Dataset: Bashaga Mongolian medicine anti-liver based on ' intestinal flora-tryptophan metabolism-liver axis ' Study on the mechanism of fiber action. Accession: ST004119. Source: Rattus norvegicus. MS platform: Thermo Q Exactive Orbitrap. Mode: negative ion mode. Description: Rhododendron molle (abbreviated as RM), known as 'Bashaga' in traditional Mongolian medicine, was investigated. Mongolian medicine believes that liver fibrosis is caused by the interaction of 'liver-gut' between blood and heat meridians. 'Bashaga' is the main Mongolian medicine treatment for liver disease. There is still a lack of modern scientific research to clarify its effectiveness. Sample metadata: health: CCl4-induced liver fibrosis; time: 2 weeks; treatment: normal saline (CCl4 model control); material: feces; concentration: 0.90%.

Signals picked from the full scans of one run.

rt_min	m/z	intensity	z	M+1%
0.09	235.8435	9.7e4	-	-
0.09	343.8365	6.3e4	-	-
0.12	309.8563	1.2e5	-	-
0.12	346.8431	3.9e4	-	-
0.16	208.9309	1.6e4	-	-
0.20	206.8393	1.9e4	-	-
0.20	201.8496	1.8e4	-	-
0.23	326.8465	1.0e5	-	-
0.23	274.8590	2.7e4	-	-
0.27	209.9183	6.6e4	-	-
0.27	219.9306	1.7e4	-	-
0.31	334.8431	2.3e4	-	-
0.31	145.8611	2.0e4	-	-
0.31	212.8785	1.5e4	-	-
0.34	206.8239	3.5e4	-	-
0.34	395.7923	2.1e4	-	-
0.34	148.9380	1.9e4	-	-
0.34	202.8678	1.8e4	-	-
0.34	253.8495	1.4e4	-	-
0.38	171.8911	2.2e4	-	-
0.38	166.9094	1.8e4	-	-
0.41	226.9087	7.8e4	-	-
0.41	170.8698	2.0e4	-	-
0.45	203.7985	2.1e4	-	-
0.45	263.8886	1.9e4	-	-
0.49	246.8951	5.8e4	-	-
0.49	186.8553	2.0e4	-	-
0.49	455.7867	1.9e4	-	-
0.49	117.9244	1.4e4	-	-
0.52	132.8991	2.0e4	-	-
0.52	311.8333	1.2e4	-	-
0.56	334.8429	1.7e4	-	-
0.56	147.9388	1.4e4	-	-
0.56	115.0388	1.3e4	-	-
0.59	216.8806	7.6e4	-	-
0.59	182.9186	5.1e4	-	-
0.59	116.9231	4.3e4	-	-
0.59	160.8669	2.1e4	-	-
0.59	220.8725	2.1e4	-	-
0.59	375.8299	1.9e4	-	-
0.59	279.8413	1.9e4	-	-
0.59	210.8202	1.6e4	-	-
0.59	344.8131	1.4e4	-	-
0.63	244.9031	1.7e4	-	-
0.63	201.8499	1.6e4	-	-
0.66	498.7842	2.0e4	-	-
0.66	118.0286	1.3e4	-	-
0.66	147.9409	1.2e4	-	-
0.66	198.9073	1.0e4	-	-
0.70	197.9058	3.7e4	-	-
0.70	337.8765	2.7e4	-	-
0.70	118.9424	2.4e4	-	-
0.70	116.8936	2.0e4	-	-
0.70	236.8779	1.1e4	-	-
0.74	247.8923	1.7e5	-	-
0.74	102.9475	1.0e5	-	-
0.74	393.7957	7.3e4	-	-
0.74	244.8966	6.5e4	-	-
0.74	187.8498	6.2e4	-	-
0.74	249.9067	4.5e4	-	-
0.74	144.9422	3.2e4	-	-
0.74	145.8797	2.1e4	-	-
0.77	307.8559	2.3e5	-	-
0.77	261.8816	1.6e4	-	-
0.77	199.7995	1.2e4	-	-
0.81	152.9036	2.1e4	-	-
0.81	241.8510	1.5e4	-	-
0.81	174.9328	1.4e4	-	-
0.81	142.9456	1.3e4	-	-
0.81	208.9259	1.0e4	-	-
0.85	324.8460	1.1e5	-	-
0.85	310.8645	1.8e4	-	-
0.85	307.8441	1.8e4	-	-
0.88	368.7729	4.8e4	-	-
0.88	193.9101	2.0e4	-	-
0.92	292.8963	2.5e5	-	-
0.92	136.8906	1.8e5	-	-
0.92	247.8989	1.7e5	-	-
0.95	307.9244	2.6e5	-	-
0.95	147.9727	2.6e5	-	-
0.95	116.9196	2.5e5	-	-
0.95	100.9323	2.1e5	-	-
0.95	300.8810	1.7e5	-	-
0.95	197.8892	1.2e5	-	-
0.95	320.8865	1.1e5	-	-
0.99	293.9442	3.9e5	-	-
0.99	344.8891	3.2e5	-	-
0.99	234.9348	2.7e5	-	-
0.99	458.8705	2.6e5	-	-
0.99	278.9149	2.2e5	-	-
0.99	276.9142	1.9e5	-	-
0.99	228.9692	1.6e5	-	-
0.99	292.9296	1.6e5	-	-
0.99	236.9319	1.6e5	-	-
0.99	150.9459	1.5e5	-	-
0.99	414.8615	1.4e5	-	-
0.99	293.9042	1.2e5	-	-
0.99	428.8403	1.1e5	-	-
0.99	231.9160	9.1e4	-	-
1.02	156.9619	3.8e5	-	-
1.02	131.9778	1.3e5	-	-
1.02	501.8500	1.2e5	-	-
1.02	303.9120	9.6e4	-	-
1.02	158.9698	8.3e4	-	-
1.02	186.9727	7.9e4	-	-
1.09	530.8639	1.8e5	-	-
1.09	179.9356	1.2e5	-	-
1.09	429.8515	1.1e5	-	-
1.09	345.8895	7.4e4	-	-
1.13	281.9240	1.9e5	-	-
1.13	192.9282	1.2e5	-	-
1.13	200.8894	1.1e5	-	-
1.13	387.8733	7.8e4	-	-
1.16	162.9391	2.6e5	-	-
1.16	173.1036	2.1e5	-	-
1.20	118.9296	3.4e5	-	-
1.20	135.9199	2.7e5	-	-
1.20	340.0916	2.2e5	-	-
1.20	291.1562	8.6e4	-	-
1.20	320.1463	7.0e4	-	-
1.23	124.0062	3.9e5	-	-
1.23	145.0608	3.8e5	-	-
1.23	168.0269	3.3e5	-	-
1.23	289.1407	3.0e5	-	-
1.23	284.1253	2.4e5	-	-
1.23	175.0716	2.3e5	-	-
1.23	390.1522	2.2e5	-	-
1.23	219.8450	2.2e5	-	-
1.23	355.1180	2.1e5	-	-
1.23	157.0609	2.1e5	-	-
1.23	241.0116	2.0e5	-	-
1.23	334.1258	2.0e5	-	-
1.23	307.1512	1.7e5	-	-
1.23	341.0961	1.5e5	-	-
1.23	221.8421	1.5e5	-	-
1.23	154.8975	1.5e5	-	-
1.23	259.8162	1.4e5	-	-
1.23	231.0232	1.2e5	-	-
1.23	136.8620	1.2e5	-	-
1.23	123.9008	8.6e4	-	-
1.23	287.1363	7.9e4	-	-
1.23	245.0775	7.6e4	-	-
1.27	306.9990	3.8e5	-	-
1.27	122.8930	3.6e5	-	-
1.27	275.0541	3.5e5	-	-
1.27	202.0714	3.5e5	-	-
1.27	259.0224	2.8e5	-	-
1.27	381.1086	2.4e5	-	-
1.27	158.8457	2.3e5	-	-
1.27	196.0279	2.3e5	-	-
1.27	305.0644	2.2e5	-	-
1.27	245.9708	2.1e5	-	-
1.27	179.8409	2.1e5	-	-
1.27	253.0564	1.9e5	-	-
1.27	204.0872	1.8e5	-	-
1.27	372.0261	1.6e5	-	-
1.27	321.1303	1.5e5	-	-
1.27	261.0729	1.3e5	-	-
1.27	205.0823	1.1e5	-	-
1.27	176.0556	1.1e5	-	-
1.27	213.0166	1.1e5	-	-
1.27	126.8798	9.8e4	-	-
1.27	227.1146	9.4e4	-	-
1.27	286.0605	9.3e4	-	-
1.27	167.9964	9.0e4	-	-
1.27	242.0788	8.7e4	-	-
1.27	243.7900	7.2e4	-	-
1.30	168.9803	3.5e5	-	-
1.30	110.9840	3.4e5	-	-
1.30	150.9696	3.2e5	-	-
1.30	408.0001	3.2e5	-	-
1.30	270.9588	3.2e5	-	-
1.30	127.8691	3.1e5	-	-
1.30	185.0118	2.9e5	-	-
1.30	210.9914	2.8e5	-	-
1.30	256.0496	2.7e5	-	-
1.30	157.0133	2.7e5	-	-
1.30	182.0120	2.7e5	-	-
1.30	157.8620	2.5e5	-	-
1.30	231.0177	2.4e5	-	-
1.30	240.0180	2.2e5	-	-
1.30	238.9865	2.1e5	-	-
1.30	181.0710	2.1e5	-	-
1.30	177.8438	2.0e5	-	-
1.30	162.0762	2.0e5	-	-
1.30	272.0543	2.0e5	-	-
1.30	242.0338	1.8e5	-	-
1.30	236.0339	1.8e5	-	-
1.30	210.0072	1.6e5	-	-
1.30	446.1778	1.5e5	-	-
1.30	159.8591	1.5e5	-	-
1.30	269.9415	1.5e5	-	-
1.30	292.9607	1.5e5	-	-
1.30	122.9745	1.4e5	-	-
1.30	124.8900	1.3e5	-	-
1.30	305.1354	1.3e5	-	-
1.30	272.0080	1.2e5	-	-
1.30	280.1040	1.2e5	-	-
1.30	276.9876	1.2e5	-	-
1.30	303.9522	1.2e5	-	-
1.30	191.0554	1.2e5	-	-
1.30	315.9800	1.1e5	-	-
1.30	300.0488	1.1e5	-	-
1.30	400.1471	1.1e5	-	-
1.30	330.1307	1.1e5	-	-
1.30	232.0936	1.1e5	-	-
1.30	236.0774	1.1e5	-	-
1.30	250.0932	9.7e4	-	-
1.30	218.0666	9.2e4	-	-
1.30	129.0182	8.6e4	-	-
1.30	272.0449	8.5e4	-	-
1.30	148.9088	8.4e4	-	-
1.30	333.0594	8.3e4	-	-
1.30	164.9263	7.7e4	-	-
1.30	260.1252	7.6e4	-	-
1.30	199.0719	7.0e4	-	-
1.30	277.0331	7.0e4	-	-
1.30	244.1666	6.8e4	-	-
1.30	275.1250	6.4e4	-	-
1.30	188.0557	6.4e4	-	-
1.30	273.1456	6.1e4	-	-
1.34	319.0615	3.6e5	-	-
1.34	178.0712	3.2e5	-	-
1.34	221.0774	2.6e5	-	-
1.34	286.9537	2.2e5	-	-
1.34	200.0558	1.8e5	-	-
1.34	316.0706	1.8e5	-	-
1.34	201.9200	1.7e5	-	-
1.34	152.9948	1.6e5	-	-
1.34	229.0019	1.4e5	-	-
1.34	256.9973	1.4e5	-	-
1.34	199.0275	1.3e5	-	-
1.34	221.0233	1.3e5	-	-
1.34	333.9316	1.1e5	-	-
1.34	321.9629	9.6e4	-	-
1.34	277.9731	9.5e4	-	-
1.34	323.9785	9.1e4	-	-
1.34	223.0027	6.5e4	-	-
1.37	535.1514	3.8e5	-	-
1.37	465.9737	3.7e5	-	-
1.37	247.9624	2.7e5	-	-
1.37	501.9513	2.6e5	-	-
1.37	467.9704	2.5e5	-	-
1.37	237.9334	2.4e5	-	-
1.37	180.9804	2.0e5	-	-
1.37	233.0776	1.8e5	-	-
1.37	224.0230	1.4e5	-	-
1.37	140.9852	1.4e5	-	-
1.37	171.9455	1.2e5	-	-
1.37	323.1461	9.9e4	-	-
1.37	219.0983	9.2e4	-	-
1.41	498.1150	3.8e5	-	-
1.41	160.0606	3.7e5	-	-
1.41	440.0259	3.6e5	-	-
1.41	486.0322	3.5e5	-	-
1.41	455.1018	3.2e5	-	-
1.41	267.0722	3.0e5	-	-
1.41	439.0875	2.9e5	-	-
1.41	237.0184	2.4e5	-	-
1.41	382.9212	2.2e5	-	-
1.41	457.1203	2.2e5	-	-
1.41	167.0011	2.1e5	-	-
1.41	380.9243	2.1e5	-	-
1.41	431.0050	2.0e5	-	-
1.41	284.0446	2.0e5	-	-
1.41	234.0617	1.9e5	-	-
1.41	408.0238	1.9e5	-	-
1.41	344.9475	1.8e5	-	-
1.41	429.9973	1.8e5	-	-
1.41	442.1593	1.8e5	-	-
1.41	323.0989	1.7e5	-	-
1.41	458.0238	1.6e5	-	-
1.41	415.1099	1.5e5	-	-
1.41	169.0167	1.5e5	-	-
1.41	152.0013	1.4e5	-	-
1.41	170.0449	1.4e5	-	-
1.41	290.0883	1.4e5	-	-
1.41	115.0389	1.2e5	-	-
1.41	250.9980	1.1e5	-	-
1.41	260.0887	1.1e5	-	-
1.41	362.9896	1.1e5	-	-
1.41	265.0566	9.9e4	-	-
1.41	125.0232	9.7e4	-	-
1.41	253.0134	9.1e4	-	-
1.41	267.0293	8.2e4	-	-
1.41	226.0105	8.2e4	-	-
1.41	457.0165	7.6e4	-	-
1.41	482.0371	7.4e4	-	-
1.41	190.0716	7.3e4	-	-
1.41	503.0219	5.6e4	-	-
1.44	307.0721	3.4e5	-	-
1.44	327.0935	3.2e5	-	-
1.44	207.0505	3.0e5	-	-
1.44	248.0775	2.8e5	-	-
1.44	252.0182	2.6e5	-	-
1.44	339.0936	1.4e5	-	-
1.44	579.1784	1.3e5	-	-
1.44	609.1881	1.2e5	-	-
1.44	215.0224	1.1e5	-	-
1.44	254.0340	1.0e5	-	-
1.44	174.0399	9.3e4	-	-
1.44	193.0169	9.2e4	-	-
1.44	159.0765	8.9e4	-	-
1.44	343.9947	7.5e4	-	-
1.44	275.9578	6.9e4	-	-
1.44	309.0831	5.9e4	-	-
1.44	423.9949	4.6e4	-	-
1.44	280.0133	3.8e4	-	-
1.48	459.1359	3.6e5	1	21
1.48	237.0664	3.3e5	-	-
1.48	481.1679	3.1e5	-	-
1.48	711.2201	3.0e5	1	28
1.48	274.1047	3.0e5	-	-
1.48	335.0919	2.9e5	-	-
1.48	182.0563	2.8e5	-	-
1.48	589.1621	2.6e5	-	-
1.48	392.2405	2.6e5	1	23
1.48	383.1198	2.6e5	-	-
1.48	483.0995	2.6e5	-	-
1.48	223.1084	2.4e5	-	-
1.48	238.1294	2.4e5	-	-
1.48	262.0570	2.4e5	-	-
1.48	489.1463	2.3e5	-	-
1.48	282.0290	2.0e5	-	-
1.48	204.0509	2.0e5	-	-
1.48	471.1357	1.9e5	-	-
1.48	443.1410	1.7e5	-	-
1.48	332.2194	1.7e5	-	-
1.48	425.1303	1.7e5	-	-
1.48	174.0763	1.7e5	-	-
1.48	243.0985	1.7e5	-	-
1.48	308.1352	1.6e5	-	-
1.48	827.2668	1.5e5	1	39
1.48	173.0923	1.5e5	-	-
1.48	601.1290	1.5e5	-	-
1.48	247.0935	1.5e5	-	-
1.48	285.0222	1.5e5	-	-
1.48	318.1308	1.4e5	-	-
1.48	646.0685	1.4e5	-	-
1.48	253.1194	1.4e5	-	-
1.48	231.0983	1.3e5	-	-
1.48	253.0024	1.3e5	-	-
1.48	593.1570	1.3e5	-	-
1.48	428.1411	1.2e5	-	-
1.48	236.0232	1.2e5	-	-
1.48	251.0772	1.2e5	-	-
1.48	225.0989	1.2e5	-	-
1.48	413.1306	1.2e5	-	-
1.48	333.1307	1.1e5	-	-
1.48	303.1200	1.1e5	-	-
1.48	196.0721	1.1e5	-	-
1.48	647.2040	1.0e5	-	-
1.48	283.1037	1.0e5	-	-
1.48	138.0662	1.0e5	-	-
1.48	187.1081	9.9e4	-	-
1.48	299.1362	9.7e4	-	-
1.48	462.1733	9.7e4	-	-
1.48	379.1361	9.4e4	-	-
1.48	164.9854	9.2e4	-	-
1.48	635.2043	8.8e4	-	-
1.48	201.0874	8.5e4	-	-
1.48	232.0396	8.4e4	-	-
1.48	509.1282	8.2e4	-	-
1.48	275.0887	8.0e4	-	-
1.48	721.2029	8.0e4	-	-
1.48	325.0783	7.4e4	-	-
1.48	349.1619	6.5e4	-	-
1.48	262.0934	6.1e4	-	-
1.48	617.1543	5.7e4	-	-
1.48	188.0922	5.6e4	-	-
1.48	278.0452	5.5e4	-	-
1.48	223.0820	5.5e4	-	-
1.48	193.0710	5.0e4	-	-
1.48	215.0669	4.9e4	-	-
1.48	621.1876	4.4e4	-	-
1.51	338.1095	3.4e5	-	-
1.51	476.1258	3.4e5	-	-
1.51	485.1516	3.2e5	1	48
1.51	344.0836	3.0e5	-	-
1.51	445.1315	3.0e5	-	-
1.51	536.1469	2.8e5	-	-
1.51	171.0403	2.4e5	-	-
1.51	728.2102	1.9e5	1	31
1.51	483.1351	1.9e5	-	-
1.51	306.1128	1.4e5	-	-
1.51	238.9762	1.4e5	-	-
1.51	701.1905	1.2e5	-	-
1.51	429.1249	1.1e5	-	-
1.51	681.2086	1.0e5	-	-
1.51	506.1360	9.5e4	-	-
1.51	643.2203	9.1e4	-	-
1.51	591.1778	8.6e4	-	-
1.51	602.0784	8.5e4	-	-
1.51	449.1071	7.3e4	-	-
1.51	401.1304	6.3e4	-	-
1.51	603.0860	6.2e4	-	-
1.51	783.1496	5.7e4	-	-
1.51	557.0806	5.5e4	-	-
1.51	603.1778	5.4e4	-	-
1.51	112.9980	4.4e4	-	-
